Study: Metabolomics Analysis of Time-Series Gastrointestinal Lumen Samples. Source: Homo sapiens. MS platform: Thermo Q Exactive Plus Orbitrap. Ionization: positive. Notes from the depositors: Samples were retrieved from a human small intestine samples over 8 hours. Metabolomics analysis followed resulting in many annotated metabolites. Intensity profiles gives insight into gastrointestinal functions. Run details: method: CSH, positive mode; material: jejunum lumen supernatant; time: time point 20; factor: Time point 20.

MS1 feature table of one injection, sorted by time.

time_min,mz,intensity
0.42,214.0378,1.3e5
0.42,352.8992,1.2e5
0.42,283.1763,1.2e5
0.42,134.1181,1.2e5
0.42,213.1248,1.2e5
0.42,158.1547,1.2e5
0.42,231.1714,1.2e5
0.42,365.1724,1.0e5
0.42,184.1817,1.0e5
0.42,388.2560,9.8e4
0.42,208.1553,8.9e4
0.42,144.1026,8.8e4
0.42,243.1839,5.8e5
0.42,140.0688,4.4e5
0.42,168.1238,3.8e5
0.42,120.0813,2.6e5
0.42,185.1293,2.2e5
0.42,196.1559,2.0e5
0.42,156.0428,1.7e5
0.42,261.1125,1.6e5
0.42,270.9791,1.4e5
0.42,252.0468,1.3e5
0.42,196.1622,1.1e5
0.42,208.1333,9.4e4
0.42,135.0035,8.9e4
0.43,200.0746,5.7e5
0.44,299.1271,3.4e5
0.44,157.0842,3.0e5
0.44,226.1422,2.9e5
0.44,225.1110,2.8e5
0.44,267.1119,1.5e5
0.44,265.1325,1.1e5
0.44,267.1217,1.0e5
0.44,554.2517,9.5e4
0.44,210.0903,9.4e4
0.44,209.1394,9.3e4
0.44,255.1225,8.8e4
0.44,210.1498,8.7e4
0.45,475.3276,4.2e5
0.45,352.2337,4.1e5
0.45,560.2657,3.9e5
0.45,215.1260,3.6e5
0.45,272.2344,3.2e5
0.45,385.1962,2.9e5
0.45,209.1655,2.7e5
0.45,125.9868,2.6e5
0.45,324.2273,2.4e5
0.45,310.2118,2.2e5
0.45,214.0714,2.1e5
0.45,207.0597,2.0e5
0.45,328.2973,1.8e5
0.45,268.1647,1.8e5
0.45,585.3772,1.5e5
0.45,470.3719,1.4e5
0.45,267.1328,1.4e5
0.45,496.3113,1.4e5
0.45,158.1183,1.3e5
0.45,133.3294,1.2e5
0.45,124.1126,1.2e5
0.45,288.9235,1.1e5
0.45,295.1166,1.1e5
0.45,199.1813,1.1e5
0.45,184.1340,1.1e5
0.45,293.1921,1.1e5
0.45,293.1598,9.9e4
0.45,494.2961,9.8e4
0.45,203.1398,8.8e4
0.46,229.1557,5.2e5
0.46,210.1109,5.2e5
0.46,188.1288,5.2e5
0.46,123.1173,4.4e5
0.46,169.1230,4.3e5
0.46,235.1813,3.4e5
0.46,314.2815,2.9e5
0.46,155.1073,2.9e5
0.46,151.1123,2.5e5
0.46,142.1232,2.5e5
0.46,331.1877,2.5e5
0.46,211.1450,2.4e5
0.46,269.1373,2.3e5
0.46,195.0885,1.9e5
0.46,238.2025,1.9e5
0.46,245.1870,1.8e5
0.46,122.0969,1.8e5
0.46,197.1292,1.7e5
0.46,167.1073,1.7e5
0.46,563.3584,1.7e5
0.46,384.7736,1.6e5
0.46,210.1708,1.6e5
0.46,414.2057,1.6e5
0.46,133.1017,1.6e5
0.46,238.1429,1.4e5
0.46,579.3529,1.4e5
0.46,190.0329,1.4e5
0.46,561.3612,1.4e5
0.46,228.1738,1.3e5
0.46,260.1512,1.3e5
0.46,137.0967,1.2e5
0.46,341.1586,1.2e5
0.46,308.1870,1.2e5
0.46,300.1819,1.2e5
0.46,279.1715,1.1e5
0.46,141.9592,1.1e5
0.46,581.3689,9.2e4
0.46,233.1869,5.0e5
0.46,270.2189,4.6e5
0.46,186.1496,3.6e5
0.46,142.0044,2.9e5
0.46,288.1820,2.5e5
0.46,261.2185,2.1e5
0.46,246.1711,1.9e5
0.46,292.2130,1.8e5
0.46,290.1974,1.7e5
0.46,515.3173,1.6e5
0.46,332.2082,1.5e5
0.46,274.2026,1.4e5
0.46,170.1546,1.4e5
0.46,348.2030,1.3e5
0.46,274.1660,1.2e5
0.46,210.1861,1.2e5
0.46,153.0917,1.2e5
0.46,294.1924,1.2e5
0.46,290.1612,1.1e5
0.46,214.0644,1.0e5
0.46,254.1756,9.7e4
0.46,158.0353,9.7e4
0.46,244.1554,9.7e4
0.47,216.1603,3.7e5
0.47,350.2188,2.7e5
0.47,370.3080,2.6e5
0.47,333.1462,2.6e5
0.47,183.1024,2.5e5
0.47,169.0866,2.0e5
0.47,211.1341,1.6e5
0.47,434.7817,1.5e5
0.47,300.2184,1.4e5
0.47,231.1714,1.4e5
0.47,181.1230,1.3e5
0.47,360.2395,1.2e5
0.47,406.2453,1.1e5
0.47,262.1661,1.1e5
0.47,378.2140,9.5e4
0.47,330.2287,9.1e4
0.48,212.1657,5.6e5
0.48,236.1687,4.4e5
0.48,129.3306,3.7e5
0.48,230.1761,3.2e5
0.48,318.1926,3.2e5
0.48,248.1501,2.2e5
0.48,304.2132,2.2e5
0.48,123.0809,2.2e5
0.48,156.0774,2.1e5
0.48,366.2502,2.0e5
0.48,275.2342,1.9e5
0.48,171.1022,1.8e5
0.48,336.2395,1.7e5
0.48,257.2233,1.6e5
0.48,376.2345,1.6e5
0.48,255.1602,1.5e5
0.48,544.3443,1.5e5
0.48,120.5715,1.4e5
0.48,147.1173,1.3e5
0.48,550.3435,1.3e5
0.48,184.1703,1.1e5
0.48,612.2576,1.1e5
0.48,304.1767,1.1e5
0.48,213.2285,1.1e5
0.48,165.0917,9.6e4
0.48,392.2660,9.1e4
0.48,288.2182,8.7e4
0.49,590.4225,4.5e5
0.49,245.2234,3.8e5
0.49,1043.5694,3.5e5
0.49,538.2529,3.2e5
0.49,382.2451,3.2e5
0.49,556.3326,2.7e5
0.49,346.2238,2.7e5
0.49,149.0603,2.3e5
0.49,606.2405,2.2e5
0.49,348.2394,1.6e5
0.49,276.1818,1.6e5
0.49,420.2607,1.5e5
0.49,312.2182,1.4e5
0.49,404.2657,1.2e5
0.49,320.2081,4.1e5
0.49,478.3023,3.4e5
0.49,216.1965,3.3e5
0.49,229.1445,3.1e5
0.49,347.1616,2.9e5
0.49,567.3463,2.7e5
0.49,125.0738,2.6e5
0.49,311.1479,2.2e5
0.49,274.1448,2.1e5
0.49,318.2289,2.0e5
0.49,209.1546,1.9e5
0.49,397.3079,1.9e5
0.49,316.2132,1.8e5
0.49,125.0769,1.6e5
0.49,290.2337,1.6e5
0.49,450.2716,1.5e5
0.49,225.1492,1.2e5
0.49,436.2559,1.1e5
0.49,260.1869,1.1e5
0.49,378.2503,1.0e5
0.49,183.1388,9.3e4
0.50,495.3811,5.3e5
0.50,504.3167,5.2e5
0.50,224.1865,5.0e5
0.50,214.0335,4.9e5
0.50,362.2189,4.0e5
0.50,402.2868,3.8e5
0.50,580.3308,3.0e5
0.50,309.2283,2.3e5
0.50,356.2442,2.0e5
0.50,138.1283,1.9e5
0.50,227.1651,1.9e5
0.50,514.3221,1.5e5
0.50,196.1600,1.5e5
0.50,388.2346,1.0e5
0.51,497.3609,4.3e5
0.51,567.4391,3.6e5
0.51,334.1872,3.4e5
0.51,280.2284,3.2e5
0.51,314.2337,3.0e5
0.51,524.3707,2.8e5
0.51,1010.5871,2.6e5
0.51,208.1706,2.6e5
0.51,326.2338,1.6e5
0.51,127.8417,1.2e5
0.51,214.1807,5.6e5
0.51,337.2539,4.3e5
0.51,308.2081,3.8e5
0.51,350.2555,2.9e5
0.51,120.8338,2.2e5
0.51,259.2391,1.6e5
0.51,381.3129,1.5e5
0.51,140.9979,8.8e4
0.52,278.1610,3.0e5
0.52,201.1130,2.5e5
0.52,214.0715,2.5e5
0.52,169.1230,2.5e5
0.52,320.2447,1.9e5
0.52,434.2766,1.8e5
0.52,167.1549,1.6e5
0.52,390.2505,1.4e5
0.52,386.2917,1.4e5
0.52,242.2125,1.3e5
0.53,348.2759,4.9e5
0.53,123.1173,3.2e5
0.53,350.2187,2.8e5
0.53,462.3080,2.7e5
0.53,572.2530,2.1e5
0.53,356.2811,2.0e5
0.53,578.2696,1.4e5
0.53,640.2414,1.2e5
0.53,277.1296,1.1e5
0.54,336.2031,4.4e5
0.54,376.2709,4.0e5
0.54,214.0302,3.9e5
0.54,341.1586,3.5e5
0.54,322.1874,3.0e5
0.54,301.1659,2.1e5
0.54,474.3449,1.8e5
0.54,354.2654,1.2e5
0.54,247.1553,9.2e4
0.54,159.0273,8.8e4
0.54,246.2441,1.8e5
0.54,196.1622,1.5e5
0.54,470.2897,1.4e5
0.54,214.0644,1.4e5
0.54,353.1951,1.0e5
0.55,214.1497,4.5e5
0.55,193.1597,3.7e5
0.55,481.3005,3.0e5
0.55,316.2497,2.2e5
0.55,315.3020,1.7e5
0.55,266.1531,1.5e5
0.55,539.3038,1.4e5
0.55,196.2218,9.8e4
0.55,561.2859,9.0e4
0.56,211.1705,3.5e5
0.56,175.1489,3.2e5
0.56,322.2390,2.9e5
0.56,272.2344,1.7e5
0.56,329.3175,1.4e5
0.56,256.0474,1.2e5
0.56,292.2649,1.0e5
0.56,239.1291,9.3e4
0.57,292.1767,5.6e5
0.57,484.3114,4.8e5
0.57,215.1280,1.9e5
0.57,506.2935,1.9e5
0.57,528.2752,1.7e5
0.57,125.1078,1.2e5
0.57,261.1110,1.0e5
0.57,306.2441,5.3e5
0.57,288.9233,3.4e5
0.57,320.2081,3.3e5
0.57,220.9353,2.2e5
0.57,226.9521,1.8e5
0.57,278.8945,1.3e5
0.58,214.1472,5.2e5
0.58,146.9810,1.8e5
0.59,460.2714,5.8e5
0.59,418.2241,4.1e5
0.59,546.3425,3.1e5
0.59,330.2653,2.5e5
0.59,446.3128,2.2e5
0.59,569.4194,2.1e5
0.59,384.2762,1.7e5
0.59,348.2394,1.4e5
0.59,457.2399,1.2e5
0.59,446.2557,1.0e5
0.59,423.2370,8.8e4
0.60,272.2233,3.7e5
0.60,254.2125,3.2e5
0.60,418.2815,2.5e5
0.60,123.8456,1.4e5
0.60,142.1596,1.2e5
0.60,916.6666,5.5e5
0.60,930.1066,4.6e5
0.60,339.2697,4.5e5
0.60,453.3319,4.1e5
0.60,449.3390,4.1e5
0.60,523.4129,3.3e5
0.60,918.6132,2.6e5
0.60,635.3746,2.3e5
0.60,123.8428,2.3e5
0.60,938.0902,2.1e5
0.60,321.2595,1.8e5
0.60,493.3652,1.8e5
0.60,280.2646,1.5e5
0.60,379.2973,1.2e5
0.60,960.0713,8.9e4
0.61,192.1391,5.7e5
0.61,959.5681,4.1e5
0.61,318.2289,2.5e5
0.61,400.3075,2.2e5
0.61,450.1527,2.0e5
0.61,965.5858,1.8e5
0.61,156.0774,9.5e4
0.62,556.2583,3.5e5
0.62,624.2460,2.0e5
0.62,332.2081,1.9e5
0.62,319.1916,1.4e5
0.62,370.2964,1.4e5
0.62,260.1513,1.4e5
0.62,346.2603,2.8e5
0.62,562.2751,1.7e5
0.62,506.3507,1.1e5
0.62,692.2339,9.5e4
0.63,343.2969,3.6e5
0.63,214.0713,1.9e5
0.63,219.1390,1.9e5
0.63,415.2131,1.5e5
0.63,323.1842,9.2e4
0.63,963.0791,9.2e4
0.64,944.6963,4.9e5
0.64,488.2698,4.4e5
0.64,230.4013,2.1e5
0.64,230.4081,1.4e5
0.64,694.4566,1.1e5
0.64,230.6526,1.0e5
0.65,426.3228,3.4e5
0.65,142.0043,3.3e5
0.65,495.2909,2.9e5
0.65,263.0827,2.2e5
0.65,484.3653,1.9e5
0.65,296.2597,1.8e5
0.66,144.9828,3.5e5
0.66,198.1775,2.4e5
0.68,364.2345,2.0e5
0.68,196.1621,1.3e5
0.68,311.1866,1.0e5
0.68,368.2809,4.8e5
0.68,442.3180,2.9e5
0.68,419.2420,2.9e5
0.68,508.3656,2.6e5
0.68,525.3919,1.6e5
0.68,472.3446,1.1e5
0.68,318.1926,1.0e5
0.69,516.3343,1.6e5
0.69,502.3187,1.2e5
0.70,356.2809,2.8e5
0.70,318.3017,2.3e5
0.70,172.1703,2.3e5
0.70,465.3053,1.1e5
0.70,214.1130,9.2e4
0.71,382.2968,5.6e5
0.71,301.2862,3.5e5
0.71,484.3654,2.7e5
0.71,406.2451,1.1e5
0.71,256.2284,2.0e5
0.71,415.3185,1.8e5
0.71,282.9063,1.1e5
0.71,209.1548,1.1e5
0.72,135.1021,5.4e5
0.72,290.2701,9.2e4
0.73,414.3706,5.7e5
0.73,385.3189,3.7e5
